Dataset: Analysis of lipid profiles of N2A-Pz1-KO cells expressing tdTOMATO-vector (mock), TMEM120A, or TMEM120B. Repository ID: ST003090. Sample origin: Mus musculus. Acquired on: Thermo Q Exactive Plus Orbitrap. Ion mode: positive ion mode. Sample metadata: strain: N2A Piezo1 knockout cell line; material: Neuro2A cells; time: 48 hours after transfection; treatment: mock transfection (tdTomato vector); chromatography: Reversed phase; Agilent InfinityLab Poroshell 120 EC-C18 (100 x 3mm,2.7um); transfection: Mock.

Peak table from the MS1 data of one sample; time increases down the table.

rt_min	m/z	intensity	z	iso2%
14.31	714.5870	1.8e5	-	-
14.31	666.6860	1.4e5	-	-
14.31	849.7399	1.4e5	-	-
14.31	495.5240	1.4e5	-	-
14.31	826.6567	1.1e5	-	-
14.31	819.5916	9.5e4	-	-
14.31	480.5129	9.4e4	-	-
14.32	876.6579	3.5e5	-	-
14.32	1177.8277	2.7e5	1	-
14.32	879.6860	1.6e5	-	-
14.32	790.5355	8.8e4	-	-
14.33	822.6001	4.9e5	-	-
14.33	311.2574	2.8e5	-	-
14.33	537.4869	1.3e5	-	-
14.33	670.5971	1.2e5	-	-
14.33	812.6524	7.9e4	-	-
14.34	829.6494	6.1e5	-	-
14.34	575.5027	3.5e5	-	-
14.34	698.2539	2.9e5	-	-
14.34	573.5275	2.3e5	1	-
14.34	875.7552	2.1e5	-	-
14.34	580.5656	1.8e5	-	-
14.34	849.6543	1.6e5	-	-
14.34	832.6886	1.4e5	-	-
14.34	825.6832	1.4e5	-	-
14.34	685.5586	1.4e5	1	-
14.34	616.4984	1.3e5	-	-
14.34	646.5606	1.3e5	-	-
14.34	837.6724	1.0e5	-	-
14.34	835.7242	8.6e4	-	-
14.34	565.5658	6.9e5	1	-
14.34	593.5131	1.6e5	-	-
14.34	664.6225	1.4e5	-	-
14.34	744.6127	9.4e4	-	-
14.34	901.6704	9.0e4	-	-
14.34	806.6458	8.0e4	-	-
14.35	844.6432	3.2e5	-	-
14.35	861.7400	1.4e5	1	-
14.35	877.6612	1.2e5	-	-
14.35	806.6042	1.0e5	-	-
14.35	506.4197	7.6e4	-	-
14.36	816.6906	5.4e5	-	-
14.36	635.5431	4.0e5	-	-
14.36	852.6941	2.0e5	-	-
14.36	694.5969	1.8e5	1	-
14.36	699.2548	1.6e5	-	-
14.36	610.1833	1.2e5	-	-
14.36	632.5813	1.1e5	-	-
14.36	696.6133	1.1e5	-	-
14.37	652.6703	1.1e5	-	-
14.38	604.5774	3.7e5	-	-
14.38	684.5551	2.5e5	-	-
14.38	720.6131	1.1e5	-	-
14.38	542.5136	1.0e5	-	-
14.38	918.6778	7.8e4	-	-
14.39	599.5432	3.7e5	-	-
14.39	688.5709	2.5e5	-	-
14.39	845.6465	2.0e5	1	-
14.39	786.6713	1.3e5	-	-
14.39	766.6531	1.0e5	-	-
14.39	563.5025	9.7e4	-	-
14.40	848.6507	2.9e5	-	-
14.40	662.5611	2.8e5	-	-
14.40	735.5974	2.2e5	-	-
14.40	833.6907	8.4e4	-	-
14.40	588.5566	1.9e5	1	-
14.40	346.3325	1.8e5	-	-
14.40	793.6394	1.6e5	1	-
14.40	820.6775	1.5e5	1	-
14.40	764.6420	1.4e5	-	-
14.40	917.7665	1.2e5	-	-
14.40	301.1403	9.6e4	-	-
14.40	409.2366	8.9e4	-	-
14.41	598.5396	6.6e5	-	-
14.41	851.6910	5.2e5	-	-
14.41	612.5642	3.1e5	-	-
14.41	834.6566	2.0e5	-	-
14.41	665.5105	1.3e5	-	-
14.41	372.3181	9.9e4	-	-
14.41	792.6677	9.3e4	-	-
14.42	809.6491	3.8e5	1	-
14.42	509.5397	2.3e5	1	-
14.42	900.6672	1.5e5	-	-
14.43	876.7034	6.7e5	-	-
14.43	803.6604	2.6e5	-	-
14.43	638.5608	2.5e5	-	-
14.43	708.5803	1.3e5	-	-
14.43	550.6277	1.0e5	-	-
14.43	897.6370	7.6e4	-	-
14.44	785.6683	4.4e5	-	-
14.44	812.6874	1.3e5	-	-
14.44	808.6406	1.3e5	-	-
14.44	633.6146	1.2e5	-	-
14.44	601.5190	1.1e5	-	-
14.44	522.5965	9.5e4	-	-
14.44	721.6156	7.8e4	-	-
14.44	434.3106	7.5e4	-	-
14.45	839.6984	2.1e5	1	-
14.45	682.5757	2.0e5	-	-
14.45	833.7092	1.2e5	-	-
14.45	689.5741	1.1e5	-	-
14.45	903.7508	8.8e4	-	-
14.45	872.6706	8.6e4	-	-
14.45	622.6125	8.4e4	-	-
14.45	553.5658	8.1e4	-	-
14.46	832.2389	7.0e5	1	47
14.46	974.7487	3.8e5	-	-
14.46	708.6276	1.7e5	-	-
14.46	657.6211	1.5e5	-	-
14.46	854.6614	1.4e5	-	-
14.46	906.8467	1.3e5	-	-
14.46	480.4404	9.3e4	-	-
14.47	811.6841	4.8e5	-	-
14.47	570.5169	3.1e5	-	-
14.47	776.6052	3.1e5	-	-
14.47	618.5447	8.1e4	-	-
14.47	681.6857	7.5e4	-	-
14.47	510.4955	4.1e5	-	-
14.47	576.5706	3.2e5	1	-
14.47	808.6201	1.2e5	-	-
14.47	658.5973	9.2e4	-	-
14.48	624.5552	5.6e5	-	-
14.48	877.7071	3.3e5	-	-
14.48	975.7518	2.3e5	-	-
14.48	529.5095	1.7e5	-	-
14.48	716.6753	1.4e5	-	-
14.48	848.6139	1.3e5	-	-
14.48	837.6716	1.0e5	-	-
14.48	301.1404	9.1e4	-	-
14.48	907.8503	9.0e4	-	-
14.48	836.2364	8.0e4	-	-
14.48	448.3496	7.6e4	-	-
14.49	614.5712	4.9e5	-	-
14.49	641.5107	1.3e5	-	-
14.49	678.6382	8.9e4	-	-
14.49	685.2024	8.1e4	-	-
14.50	660.6128	1.5e5	-	-
14.50	642.6026	1.2e5	-	-
14.50	792.6122	9.9e4	-	-
14.50	442.4248	9.3e4	-	-
14.50	432.8847	7.6e4	-	-
14.51	851.6698	2.5e5	-	-
14.51	902.7190	1.1e5	-	-
14.51	648.5553	1.1e5	-	-
14.51	511.4988	9.8e4	-	-
14.51	674.5707	8.7e4	-	-
14.51	571.5199	7.4e4	-	-
14.52	826.6674	6.9e5	-	-
14.52	845.6709	4.4e5	1	-
14.52	656.6177	3.1e5	-	-
14.52	572.5609	2.8e5	-	-
14.52	804.6473	2.6e5	-	-
14.52	625.5584	2.6e5	-	-
14.52	756.6336	1.8e5	-	-
14.52	637.5755	1.8e5	-	-
14.52	353.1740	1.4e5	-	-
14.52	728.5576	1.1e5	-	-
14.52	600.5192	1.1e5	-	-
14.53	343.1534	2.4e5	-	-
14.53	890.6609	1.7e5	-	-
14.53	932.8626	1.7e5	1	-
14.53	916.6772	9.6e4	-	-
14.53	458.4197	7.8e4	-	-
14.53	628.5866	7.7e4	-	-
14.53	864.6444	5.9e5	1	-
14.53	686.5918	4.1e5	1	-
14.53	379.2513	1.9e5	-	-
14.53	388.3414	1.4e5	-	-
14.53	773.2733	1.3e5	-	-
14.53	958.8782	1.0e5	-	-
14.53	903.6866	8.9e4	-	-
14.53	730.6907	7.9e4	-	-
14.54	850.6663	4.3e5	-	-
14.54	827.6703	3.5e5	-	-
14.54	615.5750	2.7e5	-	-
14.54	629.5703	2.3e5	1	-
14.54	798.6803	2.2e5	1	-
14.54	553.5091	2.0e5	-	-
14.54	670.6335	2.0e5	1	-
14.54	976.7554	1.7e5	1	-
14.54	573.5640	1.3e5	-	-
14.54	862.6883	1.2e5	-	-
14.55	803.6888	3.4e5	-	-
14.55	602.5860	2.4e5	1	-
14.55	668.6180	1.4e5	-	-
14.56	677.5679	4.5e5	1	-
14.56	785.6240	2.8e5	-	-
14.56	696.6491	2.7e5	1	-
14.56	820.6580	2.2e5	-	-
14.56	406.2793	2.2e5	-	-
14.56	805.6498	1.3e5	-	-
14.56	656.5624	1.2e5	-	-
14.56	790.6873	1.1e5	-	-
14.56	371.2039	1.1e5	-	-
14.56	372.3184	9.1e4	-	-
14.56	556.5290	8.1e4	-	-
14.57	824.6154	5.6e5	1	-
14.57	827.6982	3.3e5	1	-
14.57	893.6802	2.4e5	-	-
14.57	1186.0164	1.2e5	1	-
